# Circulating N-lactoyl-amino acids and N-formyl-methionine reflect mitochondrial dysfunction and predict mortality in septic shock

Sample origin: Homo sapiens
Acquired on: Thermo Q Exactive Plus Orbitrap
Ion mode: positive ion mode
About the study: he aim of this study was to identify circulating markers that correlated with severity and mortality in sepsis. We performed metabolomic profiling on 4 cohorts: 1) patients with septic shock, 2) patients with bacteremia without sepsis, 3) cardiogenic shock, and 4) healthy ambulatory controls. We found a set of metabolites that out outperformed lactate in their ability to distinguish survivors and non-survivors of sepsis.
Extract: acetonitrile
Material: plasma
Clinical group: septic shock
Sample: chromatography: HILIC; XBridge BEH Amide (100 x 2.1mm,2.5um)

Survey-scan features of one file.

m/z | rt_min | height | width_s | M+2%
138.013 | 5.93 | 2.5e5 | 18 | -
135.003 | 5.93 | 2.1e5 | 21 | -
110.071 | 5.94 | 7.4e5 | 10 | -
446.049 | 5.94 | 5.4e5 | 8 | -
610.055 | 5.94 | 3.6e5 | 10 | -
541.034 | 5.94 | 3.6e5 | 6 | -
675.976 | 5.94 | 2.6e5 | 6 | -
879.965 | 5.94 | 2.4e5 | 17 | -
128.949 | 5.96 | 8.4e5 | 15 | -
187.007 | 5.96 | 5.8e5 | 34 | -
478.025 | 5.96 | 5.3e5 | 7 | -
104.957 | 5.96 | 5.3e5 | 37 | -
528.053 | 5.96 | 4.7e5 | 7 | -
268.851 | 5.96 | 4.1e5 | 17 | -
504.997 | 5.96 | 3.6e5 | 7 | -
560.028 | 5.96 | 3.3e5 | 6 | -
304.026 | 5.96 | 2.8e5 | 9 | -
727.043 | 5.96 | 2.6e5 | 6 | -
123.003 | 5.96 | 1.5e5 | 31 | -
232.017 | 5.98 | 8.8e5 | 7 | -
399.033 | 5.98 | 8.7e5 | 7 | -
481.035 | 5.98 | 8.5e5 | 7 | -
396.023 | 5.98 | 6.8e5 | 6 | -
340.991 | 5.98 | 6.6e5 | 7 | -
563.038 | 5.98 | 6.3e5 | 7 | -
257.009 | 5.98 | 5.7e5 | 7 | -
268.975 | 5.98 | 5.6e5 | 34 | -
422.994 | 5.98 | 5.5e5 | 7 | -
645.041 | 5.98 | 3.7e5 | 7 | -
186.910 | 5.98 | 2.7e5 | 34 | -
751.005 | 5.98 | 2.6e5 | 5 | -
501.988 | 5.98 | 2.5e5 | 5 | -
642.031 | 5.98 | 2.2e5 | 5 | -
562.984 | 5.98 | 1.8e5 | 6 | -
128.905 | 5.98 | 1.7e5 | 15 | -
136.021 | 5.98 | 1.2e5 | 17 | -
106.050 | 6.00 | 7.3e5 | 6 | -
259.028 | 6.00 | 7.3e5 | 8 | -
337.981 | 6.00 | 4.4e5 | 7 | -
768.438 | 6.00 | 4.3e5 | 22 | -
423.033 | 6.00 | 3.8e5 | 7 | -
505.036 | 6.00 | 3.2e5 | 7 | -
226.999 | 6.00 | 3.2e5 | 7 | -
669.002 | 6.00 | 2.3e5 | 5 | -
745.623 | 6.00 | 2.1e5 | 32 | -
583.990 | 6.00 | 1.9e5 | 6 | -
186.959 | 6.00 | 1.1e5 | 8 | -
155.043 | 6.02 | 8.5e5 | 7 | -
105.004 | 6.02 | 5.0e5 | 17 | -
109.026 | 6.02 | 4.5e5 | 5 | -
296.065 | 6.02 | 4.3e5 | 6 | -
414.108 | 6.02 | 3.9e5 | 6 | -
587.040 | 6.02 | 2.9e5 | 7 | -
281.009 | 6.02 | 2.4e5 | 5 | -
446.995 | 6.02 | 1.9e5 | 5 | -
184.073 | 6.02 | 1.7e5 | 5 | -
133.061 | 6.04 | 8.1e5 | 7 | -
261.046 | 6.04 | 6.0e5 | 3 | -
239.064 | 6.04 | 5.4e5 | 5 | -
217.082 | 6.04 | 4.8e5 | 6 | -
727.437 | 6.04 | 4.5e5 | 28 | -
239.014 | 6.04 | 4.0e5 | 6 | -
104.977 | 6.04 | 2.4e5 | 31 | -
364.992 | 6.04 | 2.1e5 | 7 | -
268.936 | 6.04 | 1.8e5 | 21 | -
102.055 | 6.04 | 1.3e5 | 14 | -
820.920 | 6.06 | 6.8e5 | 18 | -
228.992 | 6.06 | 5.1e5 | 34 | -
686.435 | 6.06 | 4.6e5 | 24 | -
251.952 | 6.06 | 3.6e5 | 28 | -
294.938 | 6.06 | 3.4e5 | 34 | -
451.905 | 6.06 | 3.2e5 | 16 | -
214.056 | 6.06 | 3.1e5 | 8 | -
318.900 | 6.06 | 2.1e5 | 7 | -
214.006 | 6.08 | 8.3e5 | 7 | -
253.999 | 6.08 | 3.9e5 | 11 | -
128.960 | 6.08 | 3.7e5 | 7 | -
844.880 | 6.08 | 2.8e5 | 8 | -
721.876 | 6.08 | 2.1e5 | 8 | -
143.082 | 6.08 | 1.2e5 | 9 | -
148.060 | 6.10 | 5.9e5 | 6 | -
296.009 | 6.10 | 5.6e5 | 6 | -
627.891 | 6.10 | 4.7e5 | 10 | -
384.072 | 6.10 | 3.4e5 | 6 | -
176.103 | 6.10 | 3.2e5 | 5 | -
956.405 | 6.10 | 1.9e5 | 8 | -
510.936 | 6.10 | 1.3e5 | 8 | -
668.893 | 6.12 | 9.1e5 | 21 | -
220.067 | 6.12 | 8.0e5 | 6 | -
574.910 | 6.12 | 7.6e5 | 17 | -
586.891 | 6.12 | 7.5e5 | 21 | -
198.085 | 6.12 | 7.1e5 | 6 | -
274.910 | 6.12 | 6.9e5 | 14 | -
504.888 | 6.12 | 5.9e5 | 10 | -
104.958 | 6.12 | 4.7e5 | 6 | -
170.092 | 6.12 | 3.7e5 | 9 | -
460.924 | 6.12 | 3.6e5 | 24 | -
212.972 | 6.12 | 3.3e5 | 37 | -
399.927 | 6.12 | 2.9e5 | 28 | -
400.903 | 6.12 | 2.9e5 | 11 | -
762.877 | 6.12 | 2.8e5 | 11 | -
926.882 | 6.12 | 2.5e5 | 17 | -
938.862 | 6.12 | 2.3e5 | 8 | -
159.076 | 6.12 | 2.1e5 | 5 | -
967.884 | 6.12 | 2.0e5 | 18 | -
575.411 | 6.12 | 1.7e5 | 8 | -
130.958 | 6.14 | 8.9e5 | 31 | -
438.916 | 6.14 | 7.5e5 | 25 | -
520.919 | 6.14 | 7.5e5 | 20 | -
656.913 | 6.14 | 7.2e5 | 23 | -
182.115 | 6.14 | 6.6e5 | 6 | -
264.119 | 6.14 | 5.5e5 | 8 | -
709.895 | 6.14 | 4.1e5 | 20 | -
850.441 | 6.14 | 3.8e5 | 26 | -
481.428 | 6.14 | 3.5e5 | 17 | -
624.929 | 6.14 | 3.5e5 | 23 | -
739.417 | 6.14 | 3.2e5 | 20 | -
564.909 | 6.14 | 3.0e5 | 26 | -
482.906 | 6.14 | 2.9e5 | 18 | -
545.888 | 6.14 | 2.5e5 | 23 | -
874.402 | 6.14 | 2.5e5 | 14 | -
657.415 | 6.14 | 2.5e5 | 13 | -
766.928 | 6.14 | 2.1e5 | 23 | -
774.857 | 6.14 | 2.0e5 | 14 | -
463.886 | 6.14 | 1.8e5 | 13 | -
520.944 | 6.14 | 1.6e5 | 15 | -
626.883 | 6.14 | 1.4e5 | 9 | -
733.855 | 6.14 | 1.3e5 | 5 | -
927.385 | 6.14 | 1.2e5 | 6 | -
270.977 | 6.16 | 7.7e5 | 37 | -
645.434 | 6.16 | 4.4e5 | 11 | -
984.924 | 6.16 | 4.1e5 | 17 | -
955.904 | 6.16 | 3.6e5 | 16 | -
469.448 | 6.16 | 3.5e5 | 28 | -
522.430 | 6.16 | 3.3e5 | 23 | -
563.431 | 6.16 | 3.2e5 | 11 | -
199.990 | 6.16 | 1.5e5 | 13 | -
615.912 | 6.17 | 8.6e5 | 21 | -
592.452 | 6.17 | 7.6e5 | 30 | -
540.973 | 6.17 | 7.2e5 | 13 | -
492.907 | 6.17 | 6.9e5 | 21 | -
914.903 | 6.17 | 5.1e5 | 20 | -
436.012 | 6.17 | 4.2e5 | 8 | -
226.976 | 6.17 | 4.0e5 | 32 | -
884.021 | 6.17 | 3.4e5 | 8 | -
761.519 | 6.17 | 3.1e5 | 8 | -
554.999 | 6.17 | 2.5e5 | 32 | -
391.997 | 6.17 | 2.4e5 | 26 | -
186.979 | 6.17 | 2.2e5 | 21 | -
518.014 | 6.17 | 2.2e5 | 7 | -
616.413 | 6.17 | 2.0e5 | 21 | -
93.666 | 6.17 | 1.8e5 | 11 | -
575.976 | 6.17 | 1.8e5 | 13 | -
308.990 | 6.17 | 1.7e5 | 22 | -
792.399 | 6.17 | 1.4e5 | 8 | -
551.451 | 6.19 | 9.3e5 | 10 | -
738.916 | 6.19 | 7.6e5 | 22 | -
518.966 | 6.19 | 7.0e5 | 26 | -
533.908 | 6.19 | 6.8e5 | 18 | -
779.917 | 6.19 | 6.2e5 | 23 | -
728.914 | 6.19 | 4.5e5 | 24 | -
104.980 | 6.19 | 4.5e5 | 13 | -
885.881 | 6.19 | 4.4e5 | 16 | -
821.420 | 6.19 | 4.0e5 | 18 | -
873.901 | 6.19 | 3.8e5 | 20 | -
272.006 | 6.19 | 3.7e5 | 34 | -
891.443 | 6.19 | 3.6e5 | 23 | -
87.218 | 6.19 | 3.1e5 | 7 | -
862.421 | 6.19 | 2.5e5 | 21 | -
169.980 | 6.19 | 2.4e5 | 37 | -
481.915 | 6.19 | 2.3e5 | 8 | -
71.657 | 6.19 | 1.7e5 | 17 | -
80.769 | 6.19 | 1.4e5 | 15 | -
691.495 | 6.21 | 9.1e5 | 9 | -
704.953 | 6.21 | 9.0e5 | 25 | -
715.457 | 6.21 | 8.8e5 | 10 | -
919.963 | 6.21 | 8.7e5 | 7 | -
674.455 | 6.21 | 8.5e5 | 10 | -
660.963 | 6.21 | 8.5e5 | 13 | -
750.896 | 6.21 | 8.4e5 | 22 | -
633.454 | 6.21 | 7.9e5 | 11 | -
350.984 | 6.21 | 7.5e5 | 9 | -
785.479 | 6.21 | 6.9e5 | 8 | -
838.462 | 6.21 | 5.8e5 | 11 | -
433.035 | 6.21 | 5.3e5 | 23 | -
78.107 | 6.21 | 5.2e5 | 10 | -
861.920 | 6.21 | 5.2e5 | 16 | -
105.028 | 6.21 | 5.2e5 | 16 | -
646.912 | 6.21 | 4.8e5 | 17 | -
937.003 | 6.21 | 4.5e5 | 7 | -
791.897 | 6.21 | 4.2e5 | 20 | -
269.146 | 6.21 | 4.1e5 | 15 | -
879.462 | 6.21 | 4.1e5 | 8 | -
439.925 | 6.21 | 4.0e5 | 15 | -
810.916 | 6.21 | 3.8e5 | 16 | -
855.501 | 6.21 | 3.6e5 | 10 | -
961.465 | 6.21 | 3.5e5 | 8 | -
868.957 | 6.21 | 2.9e5 | 16 | -
187.080 | 6.21 | 2.8e5 | 33 | -
269.045 | 6.21 | 2.8e5 | 7 | -
